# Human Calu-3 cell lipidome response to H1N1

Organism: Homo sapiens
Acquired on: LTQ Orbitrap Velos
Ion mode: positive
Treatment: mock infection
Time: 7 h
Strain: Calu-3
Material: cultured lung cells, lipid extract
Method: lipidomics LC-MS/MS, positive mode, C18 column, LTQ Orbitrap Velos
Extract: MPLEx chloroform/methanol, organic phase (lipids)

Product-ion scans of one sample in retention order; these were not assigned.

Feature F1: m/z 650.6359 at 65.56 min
632.7568,67; 594.4456,48; 593.5369,20; 444.3077,68; 443.3383,100; 442.3292,53; 441.3897,15; 388.2941,7; 387.3655,10; 348.2952,8

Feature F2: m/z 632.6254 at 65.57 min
615.6192,4; 369.3874,3; 292.2959,3; 283.2789,16; 282.2755,23; 265.2686,73; 264.2652,100; 253.2687,9; 252.2654,14; 95.0845,2

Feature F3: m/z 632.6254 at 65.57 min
615.6960,100; 614.7831,5; 603.7061,18; 369.4071,3; 368.4154,3; 283.2802,3; 282.2810,4; 265.2681,36; 264.2746,48

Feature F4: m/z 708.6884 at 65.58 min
693.3395,100; 653.3077,25; 551.3221,15; 495.2613,34; 264.2660,24; 233.1910,8; 198.1613,8; 185.0734,16; 184.0708,99; 95.0843,10

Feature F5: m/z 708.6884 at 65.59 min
699.3204,17; 693.4714,47; 691.6299,97; 690.6608,99; 663.5035,100; 650.5924,77; 648.7357,22; 632.7618,59; 582.4265,32; 411.4146,20

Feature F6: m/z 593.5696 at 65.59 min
593.5750,100; 442.2875,43; 398.9907,54; 386.2283,77; 348.1761,36; 314.8970,40; 310.3067,74; 109.0999,44; 97.1002,75; 95.0845,39

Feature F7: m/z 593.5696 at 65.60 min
575.9354,33; 537.4152,83; 536.3230,43; 467.4408,18; 443.3599,72; 442.1595,93; 387.2613,100; 386.3054,90; 385.3047,45; 309.2711,22

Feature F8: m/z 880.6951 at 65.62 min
862.7593,2; 821.7538,18; 820.4407,2; 739.7146,11; 697.7881,3; 594.5734,4; 593.6364,2; 186.0687,9; 185.0090,23; 183.9650,100

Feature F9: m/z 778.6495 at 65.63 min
760.6130,5; 743.6687,4; 654.6637,20; 392.2155,6; 185.9877,12; 185.0066,26; 183.9971,100

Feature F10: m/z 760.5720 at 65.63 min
751.3191,10; 744.5872,4; 742.7141,12; 741.7227,14; 732.0409,10; 712.7535,5; 630.6973,6; 607.3727,5; 565.4460,5; 183.9503,100

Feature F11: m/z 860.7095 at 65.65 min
841.8901,92; 804.4495,100; 803.1719,69; 741.3003,61; 709.4156,49; 699.5829,51; 663.7108,49; 588.6991,50; 476.5288,79; 184.1457,70

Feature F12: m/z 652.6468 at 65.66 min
635.4218,20; 634.6663,100; 616.8652,5; 596.4260,5; 446.2751,8; 445.3840,4; 444.5399,4; 388.3783,3; 311.3209,11; 297.3012,3

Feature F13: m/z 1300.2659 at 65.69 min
1282.1890,100; 1270.8037,58; 1256.1482,30; 1239.0675,46; 993.7172,40; 978.8599,35; 899.1615,41; 861.6185,41; 717.5900,49; 633.7023,30

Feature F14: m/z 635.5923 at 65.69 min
617.6329,12; 284.2823,12; 283.2787,19; 269.2990,8; 268.2967,14; 267.2749,14; 266.2720,63; 265.2687,100; 264.2653,49; 253.2685,12

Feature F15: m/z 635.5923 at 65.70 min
617.6852,100; 615.8007,6; 605.5793,11; 393.4740,4; 267.3041,7; 266.3242,21; 265.3321,29; 264.3130,15

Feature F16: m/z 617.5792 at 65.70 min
268.2960,21; 266.2719,46; 265.2682,69; 264.2646,36; 123.1154,29; 121.0996,30; 111.1156,39; 109.0999,56; 97.1001,100; 95.0844,89

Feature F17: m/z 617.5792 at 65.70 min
599.6537,36; 377.3144,66; 375.3498,61; 361.3370,72; 335.3378,49; 319.3179,33; 301.2508,84; 281.1898,100; 265.2387,45; 225.2014,40

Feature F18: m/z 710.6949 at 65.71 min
694.7380,25; 693.5872,69; 692.7345,100; 665.6151,55; 650.5796,19; 598.7427,16; 586.8846,24; 564.7280,21; 517.7157,16; 311.3891,29

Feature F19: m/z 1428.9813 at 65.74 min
1411.4702,100; 1410.5580,45; 1392.1342,71; 1343.2513,35; 1341.1945,32; 1293.5867,32; 1197.2839,32; 1131.9126,33; 854.6641,37; 576.4812,60

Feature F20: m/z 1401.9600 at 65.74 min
1384.1766,5; 1370.0977,9; 1367.0367,6; 1366.2734,6; 1341.6627,6; 1339.4641,4; 1332.4517,9; 1131.5710,7; 755.4910,100; 753.6198,18

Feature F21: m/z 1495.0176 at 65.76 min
1476.7487,100; 1451.6395,33; 901.5748,33; 875.4438,76; 774.6716,57; 749.8402,33; 747.7359,69; 746.6494,69; 720.6093,94; 718.6861,32

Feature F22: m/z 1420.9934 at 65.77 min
1403.0798,100; 1362.5095,62; 1267.8398,35; 1204.8920,31; 1075.2335,38; 963.4102,46; 878.7775,48; 871.5156,69; 828.7040,33; 827.0435,29

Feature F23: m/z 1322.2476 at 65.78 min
1306.3104,7; 1305.1348,21; 1287.2206,4; 1265.1021,5; 1263.5253,8; 898.9385,6; 866.8914,6; 674.6271,4; 673.5808,90; 672.6829,100

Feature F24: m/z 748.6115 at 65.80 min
731.6547,8; 706.5884,3; 532.5452,2; 511.5049,5; 510.2337,4; 471.3303,3; 432.4065,4; 186.0797,3; 185.0770,20; 184.0733,100

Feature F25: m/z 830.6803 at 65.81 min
812.8452,4; 689.6990,24; 574.5074,2; 186.0481,6; 184.9850,19; 183.9928,100

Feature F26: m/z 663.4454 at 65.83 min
645.6921,3; 644.7108,3; 608.1008,3; 607.4283,100; 551.3588,16

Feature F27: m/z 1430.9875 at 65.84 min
1413.5781,75; 1411.1722,42; 1398.4819,58; 1395.2422,100; 1369.9446,51; 1357.4203,43; 1352.8602,49; 1080.5771,61; 811.6265,43; 279.1342,41

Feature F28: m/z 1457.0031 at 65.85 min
1439.0864,62; 1430.6012,41; 1413.9607,31; 1407.0764,33; 1398.4026,43; 1397.1395,100; 1392.3792,35; 1363.0862,32; 871.0579,53; 809.7422,41

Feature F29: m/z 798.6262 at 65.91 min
798.6245,11; 739.5519,30; 615.5598,4; 593.5783,10; 185.0744,3; 184.0710,100; 146.9799,6

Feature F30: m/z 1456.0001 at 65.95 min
1437.4340,99; 1155.9191,57; 1116.7614,69; 879.6674,71; 877.5986,100; 854.6296,72; 851.6890,89; 601.5884,66; 577.7518,65; 575.6205,47
